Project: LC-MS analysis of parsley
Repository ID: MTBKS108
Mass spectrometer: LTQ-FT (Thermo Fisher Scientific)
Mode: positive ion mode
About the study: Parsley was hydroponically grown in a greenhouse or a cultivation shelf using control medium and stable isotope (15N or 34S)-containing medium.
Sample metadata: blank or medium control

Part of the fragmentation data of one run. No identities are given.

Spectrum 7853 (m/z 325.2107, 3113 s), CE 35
tall | 268.1662 / 269.1510
short | 212.0638 / 213.1299 / 267.3172 / 307.1056

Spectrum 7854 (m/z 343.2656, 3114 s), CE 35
tall | 325.2519
short | 269.2510 / 298.1996

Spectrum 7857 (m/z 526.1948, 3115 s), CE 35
tall | 480.1275 / 508.3677 / 517.1452
medium | 303.8077 / 413.8751 / 438.4901 / 452.0250 / 457.4694 / 468.2527 / 482.4981 / 483.2386 / 484.1633 / 491.2907 / 506.9379 / 507.7264 / 509.2149 / 515.8654
short | 354.0893

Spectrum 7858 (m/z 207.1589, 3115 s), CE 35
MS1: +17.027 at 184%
tall | 132.9840 / 145.0324 / 151.0321
medium | 89.0415
short | 149.1264 / 163.1046 / 165.0607 / 178.9308 / 189.0861

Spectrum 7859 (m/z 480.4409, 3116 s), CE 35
tall | 287.2149 / 462.2503 / 463.1451
medium | 208.9944 / 295.7764 / 362.1100 / 373.1540 / 402.6622 / 406.7019 / 417.2149 / 420.9485 / 426.9167
short | 140.9913 / 220.1470 / 259.0963 / 292.8261 / 340.8861 / 461.4107

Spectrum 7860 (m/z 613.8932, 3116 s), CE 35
tall | 309.1078 / 425.0630 / 506.2856 / 572.7820 / 577.7892 / 596.1681
medium | 394.8842 / 466.4728 / 471.0305 / 511.3098 / 578.7768 / 595.1122 / 596.9529
short | 555.1780 / 585.4819

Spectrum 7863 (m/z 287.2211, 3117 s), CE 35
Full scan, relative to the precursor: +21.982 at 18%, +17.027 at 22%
tall | 174.9441 / 224.9071 / 269.0739
medium | 163.1177 / 185.2195 / 187.1134 / 223.0021 / 241.1026 / 245.9751 / 269.9662
short | 148.8320 / 160.8371 / 197.1497 / 203.1916 / 213.1709 / 244.2513 / 245.1288 / 259.1579

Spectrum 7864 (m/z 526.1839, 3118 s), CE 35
tall | 284.0516 / 334.7940 / 479.9194 / 507.2625 / 508.4047 / 509.2570
medium | 306.2485 / 322.9412 / 353.8550 / 421.4321 / 505.9008

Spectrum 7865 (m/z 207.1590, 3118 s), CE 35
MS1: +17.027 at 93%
tall | 132.9554 / 151.0825
medium | 88.9872 / 144.9654 / 189.0959
short | 100.8813 / 148.9909 / 165.9564 / 190.9922

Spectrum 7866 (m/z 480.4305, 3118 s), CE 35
tall | 267.2498 / 335.1068 / 398.3482 / 419.3511 / 423.2845 / 427.0490 / 434.0548 / 438.9900 / 443.7846 / 444.9905 / 462.1339 / 463.0804
medium | 166.7978 / 198.1773 / 295.1208 / 351.1714 / 376.8561 / 437.0043

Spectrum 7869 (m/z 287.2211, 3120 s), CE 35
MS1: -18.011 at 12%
tall | 269.2445
medium | 110.9843 / 175.0220 / 223.1318 / 224.8194 / 230.8100 / 245.9517 / 267.0147 / 270.1871
short | 138.9610 / 163.0472 / 187.0827 / 199.1983 / 205.8165 / 215.1588 / 243.1324 / 250.1459 / 255.2647

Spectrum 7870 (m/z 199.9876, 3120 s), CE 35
tall | 158.8651
short | 82.9896 / 181.1471 / 182.0536

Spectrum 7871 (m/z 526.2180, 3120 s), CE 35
tall | 152.9693 / 338.1009 / 411.4478 / 466.3768 / 479.8030 / 481.7853
medium | 158.1403 / 159.0438 / 254.9324 / 367.3416 / 450.1445 / 468.5011 / 478.2590 / 487.2420 / 489.9778 / 491.1896 / 507.9821 / 509.3120

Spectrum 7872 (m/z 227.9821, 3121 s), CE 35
tall | 186.9232
short | 169.0559 / 169.9035 / 193.1869 / 209.0661 / 210.0410 / 210.9509

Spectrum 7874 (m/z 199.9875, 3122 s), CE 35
tall | 158.9695

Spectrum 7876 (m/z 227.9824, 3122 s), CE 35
tall | 186.9178
short | 169.0505 / 209.0508 / 210.0840 / 211.0878

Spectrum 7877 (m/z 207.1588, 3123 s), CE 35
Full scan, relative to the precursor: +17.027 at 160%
tall | 133.0866 / 145.0589 / 151.0604
medium | 89.0267
short | 118.9665 / 149.0773 / 165.1805 / 179.0589 / 189.1591

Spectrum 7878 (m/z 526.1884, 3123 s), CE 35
tall | 182.8713 / 192.0450 / 394.7831 / 445.9756 / 480.9565 / 488.3052 / 508.3110 / 512.4676
medium | 396.2422 / 435.4648 / 443.1630 / 467.7147 / 493.3011 / 498.9343 / 507.0884

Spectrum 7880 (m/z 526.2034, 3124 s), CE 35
tall | 482.2365 / 483.3047 / 508.0294
medium | 228.0159 / 334.0983 / 414.2137 / 466.1989 / 479.5468 / 483.9814
short | 353.3373 / 457.1318 / 465.3918 / 484.9045

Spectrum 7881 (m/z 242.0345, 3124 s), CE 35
tall | 200.9760 / 223.0993 / 224.0679
medium | 81.0237 / 119.1132 / 123.0454 / 150.1518 / 199.1316 / 205.2016 / 214.0215
short | 112.9325 / 121.0775 / 121.8705 / 148.1009 / 162.8402 / 181.1981 / 207.0465 / 219.0415

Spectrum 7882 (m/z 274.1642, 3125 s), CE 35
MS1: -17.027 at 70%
tall | 239.0518 / 256.9298

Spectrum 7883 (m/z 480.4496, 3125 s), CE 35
tall | 423.0523 / 462.2283 / 463.1234
medium | 187.0023 / 198.0366 / 331.1947 / 347.8477 / 393.2492 / 409.3912 / 419.3551 / 448.9426
short | 326.1534 / 338.0137 / 345.1567 / 370.0394 / 375.3105 / 439.3723 / 450.7523

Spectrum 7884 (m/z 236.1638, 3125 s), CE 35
tall | 166.1046
short | 151.0552 / 180.0990 / 218.1867 / 221.0484

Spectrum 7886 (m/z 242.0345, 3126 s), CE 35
tall | 201.0176 / 223.1613 / 224.0862
medium | 205.1588 / 213.9771 / 224.9919
short | 95.0452 / 122.9166 / 123.9510 / 134.9454 / 141.1045 / 165.2124 / 171.2063 / 184.1576 / 185.1393 / 196.2229 / 199.0916 / 213.0722

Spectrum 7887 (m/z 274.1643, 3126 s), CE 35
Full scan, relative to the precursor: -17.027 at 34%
tall | 239.0488 / 257.0482
short | 229.0717

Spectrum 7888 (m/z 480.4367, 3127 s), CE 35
tall | 434.2320 / 445.0175 / 461.8972 / 463.0770
medium | 187.1293 / 212.1158 / 315.2617 / 392.7260 / 399.1210 / 403.3778 / 413.8312 / 434.9020 / 444.0759
short | 306.0558 / 419.2329 / 422.3294 / 446.2348 / 451.5201

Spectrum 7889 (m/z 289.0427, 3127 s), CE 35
tall | 177.0209 / 245.8600 / 247.9925 / 270.2208 / 271.0798
medium | 169.1819 / 171.1376 / 175.1770 / 212.0559 / 221.1543 / 226.8827 / 253.2034 / 256.9773 / 260.1879 / 261.1929
short | 216.2530 / 225.1380 / 233.0867

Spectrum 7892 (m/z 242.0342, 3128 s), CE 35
tall | 200.8163
medium | 223.0947
short | 99.8795 / 109.0836 / 113.0584 / 123.0315 / 139.0231 / 149.0695 / 157.2069 / 163.1631 / 171.0581 / 177.1964 / 181.1230 / 199.2088 / 205.1655 / 205.9174 / 221.2548 / 233.1430

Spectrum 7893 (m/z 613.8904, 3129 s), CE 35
tall | 221.1778 / 306.9918 / 356.1264 / 525.3356 / 556.4932 / 558.6181 / 560.2910 / 567.7279 / 571.6458 / 589.4603 / 595.2967 / 596.2770
medium | 361.1030 / 477.7634 / 577.8062

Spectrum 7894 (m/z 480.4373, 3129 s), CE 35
tall | 434.9956 / 444.0749 / 458.0564 / 462.2088
medium | 323.1914 / 332.9851 / 358.6590 / 389.9437 / 390.7180 / 392.1608 / 410.2715 / 417.7594 / 418.6946 / 421.0318 / 436.5286 / 444.9438 / 446.0364 / 463.2747
